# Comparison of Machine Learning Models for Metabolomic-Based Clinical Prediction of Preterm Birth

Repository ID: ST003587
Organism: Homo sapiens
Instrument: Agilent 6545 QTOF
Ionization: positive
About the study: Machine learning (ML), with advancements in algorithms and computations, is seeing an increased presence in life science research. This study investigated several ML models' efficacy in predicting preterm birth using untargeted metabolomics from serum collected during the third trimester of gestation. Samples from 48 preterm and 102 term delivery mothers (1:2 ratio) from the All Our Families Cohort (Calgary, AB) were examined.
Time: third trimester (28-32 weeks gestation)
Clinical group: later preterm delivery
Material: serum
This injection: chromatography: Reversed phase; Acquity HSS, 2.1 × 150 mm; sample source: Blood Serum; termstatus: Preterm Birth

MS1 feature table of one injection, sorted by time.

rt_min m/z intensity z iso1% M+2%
5.74 271.151 3.9e2 - - -
5.74 943.988 3.1e2 - - -
5.75 97.007 2.7e2 - - -
5.75 250.140 5.1e2 - - -
5.76 228.160 3.4e2 - - -
5.76 82.021 3.5e2 - - -
5.76 134.117 3.3e2 - - -
5.76 361.201 3.3e2 - - -
5.76 274.140 3.2e2 - - -
5.77 245.174 9.4e2 - - -
5.77 151.069 5.3e2 - - -
5.77 153.127 3.7e2 - - -
5.77 127.073 4.1e2 - - -
5.77 111.968 4.0e2 - - -
5.77 463.250 4.0e2 - - -
5.77 80.993 3.4e2 - - -
5.78 183.078 8.0e2 - - -
5.78 253.140 4.5e2 - - -
5.78 210.112 1.1e3 - - -
5.78 89.939 3.9e2 - - -
5.78 310.200 3.3e2 - - -
5.79 357.187 6.8e2 - - -
5.79 98.984 4.6e2 - - -
5.79 195.099 4.5e2 - - -
5.80 69.515 3.9e2 - - -
5.80 121.966 2.9e2 - - -
5.81 241.140 4.4e2 - - -
5.81 421.222 2.6e2 - - -
5.82 238.142 6.3e2 - - -
5.82 265.103 3.1e2 - - -
5.82 239.162 2.6e2 - - -
5.82 213.159 6.2e2 - - -
5.82 223.130 4.1e2 - - -
5.82 185.114 2.7e2 - - -
5.83 207.099 8.0e2 - - -
5.83 237.146 3.5e2 - - -
5.83 314.231 2.9e2 - - -
5.83 309.129 3.0e2 - - -
5.84 290.044 1.1e3 - - -
5.84 327.142 5.3e2 - - -
5.84 538.326 3.5e2 - - -
5.85 112.990 9.3e2 - - -
5.85 403.228 6.9e2 - - -
5.85 263.057 5.0e2 - - -
5.85 203.112 3.3e2 - - -
5.85 337.125 3.2e2 - - -
5.85 259.102 3.1e2 - - -
5.85 313.148 1.1e3 - - -
5.85 297.062 1.1e3 - - -
5.85 297.172 1.1e3 2 42 -
5.85 229.075 8.8e2 - - -
5.85 324.134 8.3e2 - - -
5.85 107.966 7.9e2 - - -
5.85 219.089 7.6e2 - - -
5.85 332.120 7.3e2 - - -
5.85 117.091 7.2e2 - - -
5.85 217.589 5.9e2 - - -
5.85 155.038 5.1e2 - - -
5.85 456.140 4.6e2 - - -
5.85 345.157 4.1e2 - - -
5.85 245.047 3.6e2 - - -
5.85 279.073 3.2e2 - - -
5.86 425.212 1.1e3 - - -
5.86 205.083 1.1e3 - - -
5.86 307.156 1.0e3 2 31 -
5.86 321.122 9.7e2 - - -
5.86 419.194 9.3e2 - - -
5.86 223.049 7.0e2 - - -
5.86 360.057 6.4e2 - - -
5.86 311.146 6.0e2 - - -
5.86 285.065 5.5e2 - - -
5.86 331.617 4.5e2 - - -
5.86 187.004 4.3e2 - - -
5.86 237.061 3.1e2 - - -
5.86 507.277 3.2e2 - - -
5.86 365.047 2.8e2 - - -
5.87 140.068 5.1e2 - - -
5.87 98.976 4.9e2 - - -
5.87 350.028 3.6e2 - - -
5.87 161.065 9.2e2 - - -
5.87 156.051 4.8e2 - - -
5.87 137.551 4.4e2 - - -
5.87 269.136 4.2e2 - - -
5.87 149.012 4.0e2 - - -
5.87 253.103 3.6e2 - - -
5.88 144.062 3.1e2 - - -
5.88 239.125 9.4e2 - - -
5.88 237.109 4.3e2 - - -
5.88 283.151 4.2e2 - - -
5.88 265.142 2.5e2 - - -
5.89 279.120 2.7e2 - - -
5.89 112.966 2.6e2 - - -
5.90 375.234 1.1e3 - - -
5.90 581.349 8.4e2 - - -
5.90 281.135 3.9e2 - - -
5.90 196.131 3.1e2 - - -
5.90 265.104 4.1e2 - - -
5.91 465.248 5.1e2 - - -
5.91 140.961 2.7e2 - - -
5.91 329.192 4.7e2 - - -
5.91 551.302 2.7e2 - - -
5.92 156.138 6.2e2 - - -
5.93 132.004 3.5e2 - - -
5.94 123.080 2.7e2 - - -
5.94 625.375 6.1e2 - - -
5.94 229.141 4.3e2 - - -
5.96 233.078 1.1e3 - - -
5.96 273.167 6.0e2 - - -
5.96 179.104 4.2e2 - - -
5.96 249.109 2.2e2 - - -
5.97 223.130 6.0e2 - - -
5.97 195.099 5.8e2 - - -
5.97 251.125 3.9e2 - - -
5.98 112.966 2.9e2 - - -
5.98 131.929 4.2e2 - - -
5.98 420.263 2.7e2 - - -
5.99 333.144 5.2e2 - - -
6.00 243.157 9.9e2 - - -
6.00 144.138 4.9e2 - - -
6.00 237.146 4.4e2 - - -
6.00 509.274 3.5e2 - - -
6.01 209.078 4.0e2 - - -
6.01 105.934 3.0e2 - - -
6.02 346.195 4.2e2 - - -
6.02 105.953 2.8e2 - - -
6.03 295.151 6.6e2 - - -
6.03 121.966 2.6e2 - - -
6.04 669.401 3.7e2 - - -
6.04 119.960 2.9e2 - - -
6.04 281.135 4.2e2 - - -
6.05 271.150 5.1e2 - - -
6.05 96.960 3.1e2 - - -
6.06 237.109 3.3e2 - - -
6.06 181.122 6.5e2 - - -
6.07 325.160 2.9e2 - - -
6.08 163.568 9.1e2 - - -
6.08 313.161 5.8e2 - - -
6.08 177.148 3.7e2 - - -
6.08 261.105 3.1e2 - - -
6.09 247.153 6.2e2 - - -
6.09 368.209 5.3e2 - - -
6.09 223.094 2.7e2 - - -
6.09 291.118 1.0e3 - - -
6.09 309.130 4.7e2 - - -
6.09 143.054 3.7e2 - - -
6.10 285.100 4.2e2 - - -
6.11 96.960 3.0e2 - - -
6.11 317.193 3.4e2 - - -
6.12 237.146 5.7e2 - - -
6.12 251.124 3.3e2 - - -
6.12 239.162 4.7e2 - - -
6.12 282.167 4.5e2 - - -
6.12 132.004 4.1e2 - - -
6.13 283.151 7.7e2 - - -
6.13 235.131 3.6e2 - - -
6.13 69.515 2.8e2 - - -
6.13 271.150 4.8e2 - - -
6.13 390.222 4.3e2 - - -
6.13 105.934 3.4e2 - - -
6.13 253.140 3.3e2 - - -
6.14 245.186 7.5e2 - - -
6.14 255.120 4.8e2 - - -
6.17 134.117 3.3e2 - - -
6.17 202.099 2.9e2 - - -
6.17 204.099 1.0e3 - - -
6.18 119.960 3.3e2 - - -
6.19 285.097 4.7e2 - - -
6.19 77.998 2.7e2 - - -
6.20 211.094 5.5e2 - - -
6.20 412.234 4.1e2 - - -
6.20 303.119 3.3e2 - - -
6.20 251.124 2.6e2 - - -
6.22 325.161 4.3e2 - - -
6.23 122.019 3.9e2 - - -
6.23 381.187 2.9e2 - - -
6.24 357.188 4.9e2 - - -
6.24 82.022 3.3e2 - - -
6.25 241.140 3.9e2 - - -
6.25 302.232 7.4e2 - - -
6.25 134.118 2.8e2 - - -
6.26 221.114 1.0e3 - - -
6.26 239.162 6.0e2 - - -
6.26 112.967 3.6e2 - - -
6.27 100.112 2.9e2 - - -
6.27 233.115 2.7e2 - - -
6.27 595.365 1.1e3 1 30 -
6.28 237.109 6.0e2 - - -
6.28 144.139 5.4e2 - - -
6.28 86.517 4.3e2 - - -
6.29 197.078 6.2e2 - - -
6.29 99.003 3.4e2 - - -
6.30 80.993 2.7e2 - - -
6.30 639.391 7.3e2 1 36 -
6.30 251.125 3.0e2 - - -
6.31 267.120 4.5e2 - - -
6.31 249.109 3.0e2 - - -
6.31 89.939 3.1e2 - - -
6.32 255.120 8.3e2 - - -
6.33 943.988 3.3e2 - - -
6.33 243.157 2.7e2 - - -
